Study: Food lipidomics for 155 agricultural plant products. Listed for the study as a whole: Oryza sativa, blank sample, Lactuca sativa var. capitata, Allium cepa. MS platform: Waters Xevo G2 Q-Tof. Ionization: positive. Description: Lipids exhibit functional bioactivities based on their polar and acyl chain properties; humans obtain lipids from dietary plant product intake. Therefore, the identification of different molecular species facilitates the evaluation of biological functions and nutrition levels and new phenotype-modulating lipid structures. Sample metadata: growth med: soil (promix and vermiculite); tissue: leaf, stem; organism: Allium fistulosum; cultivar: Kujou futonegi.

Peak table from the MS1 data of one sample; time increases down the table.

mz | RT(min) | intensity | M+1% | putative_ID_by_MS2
858.753 | 8.00 | 4.0e3 | 49 |
832.734 | 8.00 | 1.9e3 | 64 |
680.689 | 8.01 | 2.2e3 | 53 |
820.741 | 8.03 | 2.0e3 | - |
1128.315 | 8.04 | 1.3e4 | 110 |
658.611 | 8.04 | 3.7e3 | 56 |
1169.345 | 8.04 | 2.2e3 | 80 |
884.766 | 8.06 | 5.9e3 | 49 |
922.782 | 8.06 | 5.0e3 | 60 |
885.780 | 8.06 | 3.5e3 | - |
885.750 | 8.11 | 1.6e3 | 53 |
682.646 | 8.13 | 3.9e3 | 54 |
887.786 | 8.15 | 2.0e3 | 65 |
846.748 | 8.17 | 1.9e4 | 54 | TG 50:3, C53H96O6 [M+NH4]+
877.723 | 8.18 | 4.1e3 | 72 |
966.824 | 8.18 | 3.0e3 | 74 |
872.765 | 8.20 | 1.4e5 | 61 |
913.793 | 8.20 | 1.1e4 | 75 |
893.693 | 8.20 | 2.4e3 | 36 |
898.782 | 8.26 | 5.3e4 | 63 | TG 54:5, C57H100O6 [M+NH4]+
940.816 | 8.26 | 3.9e3 | 40 |
903.733 | 8.29 | 1.7e3 | - |
611.557 | 8.32 | 1.8e3 | - |
926.815 | 8.32 | 1.8e3 | - |
886.786 | 8.33 | 5.5e3 | 69 |
924.796 | 8.34 | 7.5e3 | 58 |
886.781 | 8.34 | 5.7e3 | 66 |
939.810 | 8.34 | 5.1e3 | 67 |
536.431 | 8.38 | 2.9e3 | - |
994.854 | 8.40 | 1.3e4 | 73 |
1245.368 | 8.40 | 2.1e3 | 55 |
1204.332 | 8.41 | 1.2e4 | 71 |
1202.329 | 8.41 | 9.8e3 | 103 |
749.620 | 8.41 | 2.8e3 | - |
708.719 | 8.41 | 2.1e3 | 73 |
1035.891 | 8.41 | 1.9e3 | - |
977.825 | 8.41 | 1.7e3 | 43 |
536.436 | 8.44 | 2.5e3 | - |
889.792 | 8.46 | 2.6e3 | - |
848.765 | 8.47 | 2.5e4 | 61 | TG 50:2, C53H98O6 [M+NH4]+
890.795 | 8.48 | 2.5e3 | - |
924.794 | 8.50 | 1.0e4 | 67 |
874.783 | 8.52 | 1.8e4 | 59 | C55H104NO6+
915.810 | 8.52 | 2.3e3 | 51 |
686.641 | 8.54 | 1.8e3 | - |
664.600 | 8.56 | 2.4e3 | - |
369.352 | 8.58 | 2.1e3 | 25 |
959.822 | 8.58 | 1.8e3 | 96 |
994.856 | 8.59 | 1.2e4 | 71 |
664.605 | 8.59 | 2.7e3 | 46 |
1035.889 | 8.59 | 2.1e3 | 96 |
690.617 | 8.63 | 8.6e3 | 51 |
941.827 | 8.63 | 3.7e3 | 70 |
905.758 | 8.63 | 1.7e3 | 71 |
900.799 | 8.64 | 3.8e4 | 70 |
395.367 | 8.64 | 4.8e3 | 28 |
862.785 | 8.64 | 1.9e3 | 64 |
871.568 | 8.65 | 1.9e3 | - |
409.382 | 8.69 | 1.7e4 | 36 | C30H49+
704.632 | 8.69 | 1.6e4 | 55 |
950.830 | 8.74 | 3.4e3 | 69 |
824.769 | 8.75 | 3.9e3 | 65 |
888.795 | 8.75 | 1.8e3 | - |
964.808 | 8.75 | 3.2e3 | 70 |
1276.355 | 8.76 | 7.1e3 | - |
536.440 | 8.76 | 1.8e3 | - |
1280.346 | 8.77 | 4.9e3 | 52 |
1277.356 | 8.78 | 7.8e3 | 120 |
926.815 | 8.79 | 2.3e4 | 63 | TG 56:5, C59H104O6 [M+NH4]+
967.839 | 8.81 | 2.7e3 | 78 |
850.777 | 8.81 | 2.1e3 | 60 |
1022.889 | 8.83 | 2.0e3 | 102 |
791.751 | 8.86 | 1.9e3 | - |
718.646 | 8.89 | 1.2e4 | 49 |
423.397 | 8.89 | 9.6e3 | 31 |
876.798 | 8.91 | 1.3e4 | 56 | TG 52:2, C55H102O6 [M+NH4]+
666.617 | 8.94 | 4.9e3 | 52 |
369.350 | 8.94 | 4.4e3 | 29 |
397.381 | 8.96 | 1.4e4 | 35 |
802.745 | 8.96 | 1.7e3 | - |
692.630 | 8.97 | 2.8e4 | 55 | C47H82NO2+
952.830 | 8.97 | 5.7e3 | 71 |
790.741 | 8.99 | 6.6e3 | 53 |
395.367 | 8.99 | 4.5e3 | 38 |
831.766 | 8.99 | 1.8e3 | 63 |
545.506 | 9.01 | 1.0e4 | 42 |
409.381 | 9.04 | 1.1e4 | 35 |
1022.884 | 9.04 | 2.1e3 | 62 |
706.646 | 9.05 | 8.6e3 | 54 |
902.814 | 9.08 | 7.1e3 | 63 |
970.858 | 9.09 | 2.8e3 | - |
928.829 | 9.10 | 2.1e4 | 61 | TG 56:4, C59H106O6 [M+NH4]+
969.857 | 9.10 | 2.2e3 | 75 |
1351.372 | 9.13 | 5.2e3 | 110 |
1350.370 | 9.13 | 3.5e3 | - |
978.862 | 9.16 | 3.5e4 | 79 |
1019.887 | 9.16 | 4.8e3 | 95 |
1067.732 | 9.16 | 2.7e3 | 55 |
1069.737 | 9.17 | 3.1e3 | 60 |
830.773 | 9.20 | 4.8e3 | 81 |
1034.874 | 9.22 | 5.2e3 | 38 |
992.841 | 9.23 | 4.8e4 | 72 |
871.567 | 9.23 | 1.7e3 | - |
747.607 | 9.24 | 3.6e3 | 62 |
1081.695 | 9.24 | 1.8e3 | - |
1033.869 | 9.25 | 6.4e3 | - |
994.847 | 9.27 | 1.3e4 | 31 |
1083.715 | 9.27 | 2.1e3 | - |
954.846 | 9.28 | 8.4e3 | 66 |
728.724 | 9.28 | 3.3e3 | 56 |
871.578 | 9.29 | 1.6e3 | - |
423.397 | 9.30 | 1.2e4 | 30 |
720.662 | 9.30 | 8.0e3 | 58 |
694.647 | 9.36 | 2.8e4 | 44 | C47H84NO2+
397.381 | 9.36 | 2.5e4 | 27 |
1371.267 | 9.36 | 2.0e3 | 118 |
904.830 | 9.39 | 8.9e3 | 67 |
830.771 | 9.43 | 2.9e4 | 62 |
980.861 | 9.43 | 4.3e3 | 78 |
871.801 | 9.43 | 3.0e3 | 66 |
921.643 | 9.44 | 3.1e3 | 52 |
919.642 | 9.44 | 2.3e3 | 84 |
768.754 | 9.49 | 3.3e3 | - |
545.506 | 9.49 | 2.1e3 | - |
871.574 | 9.49 | 1.7e3 | - |
1426.386 | 9.50 | 5.3e3 | - |
1428.381 | 9.50 | 3.4e3 | 70 |
968.862 | 9.50 | 2.2e3 | 64 |
1424.381 | 9.51 | 3.3e3 | - |
769.760 | 9.51 | 1.8e3 | - |
1424.396 | 9.52 | 3.1e3 | - |
931.840 | 9.52 | 1.7e3 | 53 |
1425.389 | 9.52 | 4.7e3 | - |
1427.387 | 9.52 | 4.3e3 | - |
749.771 | 9.54 | 6.7e3 | 48 |
930.844 | 9.54 | 4.5e3 | 55 |
1428.395 | 9.55 | 2.1e3 | - |
956.860 | 9.59 | 6.1e3 | 57 |
1006.889 | 9.61 | 3.3e3 | 74 |
857.792 | 9.62 | 3.2e3 | - |
856.786 | 9.63 | 4.7e3 | - |
858.802 | 9.69 | 3.6e4 | 62 |
1020.873 | 9.69 | 9.9e3 | 66 |
899.830 | 9.69 | 3.5e3 | 71 |
947.675 | 9.69 | 2.6e3 | 62 |
949.676 | 9.70 | 2.9e3 | 69 |
908.823 | 9.70 | 1.9e3 | - |
982.877 | 9.75 | 4.9e3 | 79 |
638.676 | 9.81 | 1.7e3 | 38 |
391.284 | 9.82 | 1.7e3 | 25 |
932.859 | 9.87 | 4.0e3 | - |
1498.406 | 9.87 | 1.9e3 | 144 |
858.801 | 9.91 | 2.9e5 | 65 |
899.831 | 9.91 | 2.0e4 | 64 |
949.675 | 9.91 | 1.2e4 | 60 |
613.567 | 9.91 | 1.1e4 | 45 |
947.674 | 9.91 | 9.9e3 | 69 |
898.833 | 9.91 | 7.5e3 | - |
863.758 | 9.91 | 5.9e3 | 67 |
630.597 | 9.91 | 4.8e3 | 34 |
551.554 | 9.98 | 1.8e3 | - |
796.786 | 9.99 | 1.5e4 | 63 |
777.799 | 10.05 | 5.2e3 | - |
958.876 | 10.05 | 2.7e3 | 58 |
778.806 | 10.06 | 3.2e3 | 28 |
984.891 | 10.07 | 3.4e3 | 71 |
910.837 | 10.07 | 2.0e3 | - |
391.280 | 10.15 | 1.7e3 | - |
837.821 | 10.19 | 5.5e3 | 20 |
886.834 | 10.19 | 6.0e3 | 77 |
836.819 | 10.21 | 7.2e3 | - |
950.831 | 10.21 | 4.4e3 | 77 |
1574.419 | 10.24 | 3.7e3 | 60 |
1572.425 | 10.24 | 1.7e3 | 126 |
1575.426 | 10.27 | 2.5e3 | - |
391.285 | 10.27 | 1.7e3 | 32 |
960.891 | 10.35 | 2.7e3 | - |
968.905 | 10.39 | 2.1e3 | 29 |
961.896 | 10.39 | 1.7e3 | - |
926.865 | 10.40 | 2.2e4 | 93 |
975.708 | 10.40 | 4.2e3 | 71 |
1205.056 | 10.40 | 2.2e3 | 115 |
886.834 | 10.41 | 5.9e4 | 66 |
977.711 | 10.43 | 4.9e3 | 54 |
978.704 | 10.43 | 2.8e3 | - |
613.569 | 10.43 | 1.8e3 | 44 |
912.846 | 10.46 | 2.1e3 | 69 |
824.817 | 10.51 | 3.6e3 | 57 |
966.900 | 10.60 | 3.7e3 | 73 |
955.710 | 10.69 | 1.8e3 | - |
864.851 | 10.70 | 4.2e4 | 61 |
926.862 | 10.70 | 3.3e3 | 75 |
619.618 | 10.70 | 2.5e3 | 49 |
636.642 | 10.70 | 2.0e3 | 49 |
978.862 | 10.71 | 6.7e3 | 82 |
905.879 | 10.71 | 2.6e3 | - |
906.887 | 10.71 | 2.5e3 | 33 |
867.863 | 10.72 | 1.7e3 | - |
871.571 | 10.77 | 2.2e3 | 60 |
758.568 | 10.77 | 1.8e3 | - |
954.889 | 10.87 | 3.6e3 | - |
954.897 | 10.90 | 4.7e3 | 79 |
391.281 | 10.94 | 1.8e3 | - |
995.933 | 11.10 | 1.8e3 | - |
994.931 | 11.11 | 2.7e3 | - |
1084.984 | 11.22 | 1.8e3 | - |
391.284 | 11.23 | 1.7e3 | - |
894.888 | 11.23 | 1.7e3 | 33 |
893.885 | 11.24 | 6.2e3 | - |
892.882 | 11.26 | 8.1e3 | - |
932.913 | 11.46 | 4.1e3 | - |
933.915 | 11.51 | 2.4e3 | 37 |
391.285 | 11.80 | 1.6e3 | - |
391.283 | 11.95 | 1.7e3 | - |
146.980 | 13.29 | 2.3e3 | - |
144.982 | 13.37 | 4.3e3 | - |
